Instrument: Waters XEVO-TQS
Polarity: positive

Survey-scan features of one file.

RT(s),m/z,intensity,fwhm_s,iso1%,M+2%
140,686.819,1.1e7,84,-,-
141,306.332,8.4e6,11,-,-
144,799.471,8.3e6,8,-,-
145,516.682,1.0e7,33,-,-
145,487.941,9.1e6,12,-,-
146,611.481,9.8e6,23,-,-
147,180.535,9.8e6,15,-,-
147,687.203,9.6e6,16,-,-
147,346.150,9.1e6,10,-,-
148,387.760,1.0e7,34,-,-
148,335.076,9.5e6,17,-,-
148,570.707,9.4e6,8,-,-
148,751.210,8.9e6,6,-,-
148,306.076,8.4e6,8,-,-
149,833.330,1.1e7,18,-,-
149,833.266,1.0e7,12,-,-
150,325.857,1.1e7,128,-,-
151,306.396,9.2e6,11,-,-
151,751.146,9.2e6,10,-,-
153,334.948,1.0e7,18,-,-
155,536.141,9.4e6,12,-,-
155,761.195,9.3e6,12,-,-
155,709.862,9.1e6,8,-,-
156,335.332,1.0e7,25,-,-
159,833.714,1.1e7,20,-,-
160,750.570,8.6e6,10,-,-
161,362.858,9.8e6,26,-,-
161,799.919,8.8e6,7,-,-
161,761.131,8.6e6,15,-,-
162,833.842,9.7e6,6,-,-
162,460.608,9.2e6,11,-,-
163,335.140,1.0e7,10,-,-
163,535.693,8.6e6,6,-,-
164,335.268,9.1e6,25,-,-
165,335.396,8.8e6,7,-,-
165,346.150,8.2e6,12,-,-
165,535.949,8.2e6,7,-,-
166,683.362,1.1e7,32,-,-
167,799.727,9.0e6,36,-,-
168,388.720,9.5e6,26,-,-
168,306.140,9.1e6,6,-,-
171,488.005,8.2e6,12,-,-
173,487.941,9.1e6,13,-,-
173,306.076,8.6e6,8,-,-
174,335.076,1.1e7,26,-,-
174,761.131,9.2e6,25,-,-
174,687.203,9.0e6,12,-,-
175,335.332,8.7e6,16,-,-
177,610.521,9.9e6,11,-,-
177,833.138,8.7e6,5,-,-
178,460.543,9.4e6,38,-,-
178,611.353,9.2e6,8,-,-
178,335.268,9.0e6,13,-,-
178,402.611,8.9e6,37,-,-
178,306.204,8.9e6,25,-,-
178,181.367,8.9e6,10,-,-
178,611.289,8.3e6,7,-,-
180,761.067,1.0e7,23,-,-
180,611.673,9.4e6,8,-,-
180,751.274,8.6e6,16,-,-
181,570.003,8.2e6,11,-,-
181,800.111,8.0e6,8,-,-
182,335.012,9.8e6,8,-,-
182,335.140,9.7e6,8,-,-
182,305.820,8.5e6,10,-,-
182,144.811,7.9e6,11,-,-
183,570.067,9.8e6,58,-,-
184,833.202,8.8e6,20,-,-
184,831.538,8.7e6,15,-,-
185,709.862,9.3e6,11,-,-
186,800.175,9.4e6,13,-,-
187,178.806,8.4e6,5,-,-
187,611.481,8.2e6,6,-,-
187,800.239,7.7e6,15,-,-
189,710.118,9.4e6,50,-,-
191,611.161,8.8e6,13,-,-
192,335.204,9.8e6,43,-,-
192,460.608,9.0e6,11,-,-
192,306.268,8.6e6,7,-,-
193,570.195,9.3e6,10,-,-
193,687.203,8.6e6,34,-,-
194,686.435,9.4e6,25,-,-
195,387.760,9.3e6,42,-,-
195,800.559,9.2e6,11,-,-
195,306.140,8.0e6,8,-,-
196,612.121,8.8e6,11,-,-
196,346.342,8.3e6,20,-,-
197,800.495,8.4e6,15,-,-
197,488.005,7.7e6,10,-,-
198,570.643,8.9e6,21,-,-
198,610.521,8.6e6,16,-,-
198,306.076,8.3e6,7,-,-
199,611.097,8.5e6,12,-,-
200,306.204,9.4e6,18,-,-
201,611.929,8.3e6,6,-,-
202,516.682,9.2e6,12,-,-
202,750.506,8.8e6,13,-,-
202,800.175,8.6e6,12,-,-
202,144.811,8.5e6,5,-,-
203,335.268,9.9e6,36,-,-
203,832.434,9.2e6,10,-,-
203,460.608,8.5e6,8,-,-
204,709.990,8.2e6,13,-,-
205,833.074,9.7e6,28,-,-
205,761.195,8.5e6,7,-,-
206,306.268,9.6e6,29,-,-
206,335.332,8.2e6,17,-,-
207,570.195,9.6e6,43,-,-
207,800.815,8.6e6,6,-,-
207,611.161,8.3e6,13,-,-
208,800.047,1.1e7,74,-,-
208,800.879,8.9e6,14,-,-
210,687.075,9.3e6,38,-,-
210,570.003,8.5e6,15,-,-
211,761.131,9.4e6,17,-,-
211,686.499,8.2e6,21,-,-
212,306.140,9.4e6,6,-,-
212,335.204,9.0e6,51,-,-
213,800.367,8.2e6,11,-,-
214,687.139,8.8e6,22,-,-
214,750.570,8.7e6,11,-,-
214,832.690,8.6e6,8,-,-
215,686.563,9.3e6,47,-,-
216,570.515,9.3e6,26,-,-
216,831.538,9.2e6,26,-,-
217,460.352,1.1e7,57,-,-
217,687.267,8.5e6,8,-,-
217,611.033,7.9e6,8,-,-
218,610.457,9.1e6,18,-,-
218,145.195,8.8e6,10,-,-
218,833.010,8.7e6,10,-,-
218,801.007,8.2e6,17,-,-
218,800.751,7.8e6,10,-,-
219,334.948,9.2e6,23,-,-
220,800.431,8.9e6,7,-,-
221,709.862,7.8e6,8,-,-
222,686.435,8.7e6,6,-,-
223,800.303,8.8e6,18,-,-
223,144.683,8.5e6,28,-,-
224,686.499,1.0e7,11,-,-
224,335.012,9.9e6,36,-,-
224,335.332,8.9e6,14,-,-
224,460.480,8.9e6,15,-,-
224,832.882,7.8e6,6,-,-
225,800.879,8.8e6,10,-,-
225,832.690,8.7e6,11,-,-
225,800.239,8.4e6,11,-,-
225,542.222,7.3e6,10,-,-
226,570.131,9.6e6,14,-,-
226,751.274,9.4e6,50,-,-
226,751.338,9.3e6,25,-,-
226,832.562,8.6e6,8,-,-
226,488.069,7.6e6,8,-,-
228,181.367,1.1e7,72,-,-
228,800.815,9.0e6,13,-,-
228,335.076,8.8e6,34,-,-
228,570.067,7.9e6,6,-,-
229,346.278,7.9e6,18,-,-
230,144.875,1.0e7,49,-,-
230,798.383,8.0e6,7,-,-
230,761.323,7.5e6,6,-,-
232,831.602,9.0e6,12,-,-
232,269.650,8.0e6,8,-,-
233,761.195,9.3e6,15,-,-
233,761.259,8.3e6,13,-,-
234,687.203,8.7e6,16,-,-
235,145.131,9.6e6,26,-,-
235,570.643,8.4e6,8,-,-
235,269.714,7.6e6,6,-,-
236,144.747,1.1e7,74,-,-
236,269.842,9.8e6,48,-,-
236,268.562,9.5e6,54,-,-
236,387.760,8.6e6,19,-,-
236,306.140,8.6e6,17,-,-
236,831.538,8.0e6,11,-,-
237,460.223,1.0e7,35,-,-
237,269.906,9.9e6,29,-,-
237,460.543,9.0e6,20,-,-
237,800.559,8.1e6,14,-,-
238,832.242,9.1e6,34,-,-
238,800.623,8.7e6,7,-,-
238,334.948,7.8e6,8,-,-
238,306.076,7.8e6,12,-,-
239,710.054,9.7e6,28,-,-
240,800.943,9.4e6,12,-,-
241,687.139,9.8e6,23,-,-
241,306.204,9.6e6,18,-,-
242,388.720,1.1e7,6,-,-
242,610.393,9.8e6,12,-,-
242,686.435,9.8e6,8,-,-
242,542.478,7.7e6,11,-,-
243,610.329,9.8e6,31,-,-
243,832.370,9.1e6,16,-,-
243,570.451,9.1e6,30,-,-
243,570.131,8.3e6,6,-,-
244,144.939,1.1e7,97,-,-
246,335.332,8.0e6,8,-,-
248,401.843,1.0e7,14,-,-
248,832.754,9.6e6,8,-,-
248,831.538,9.5e6,13,-,-
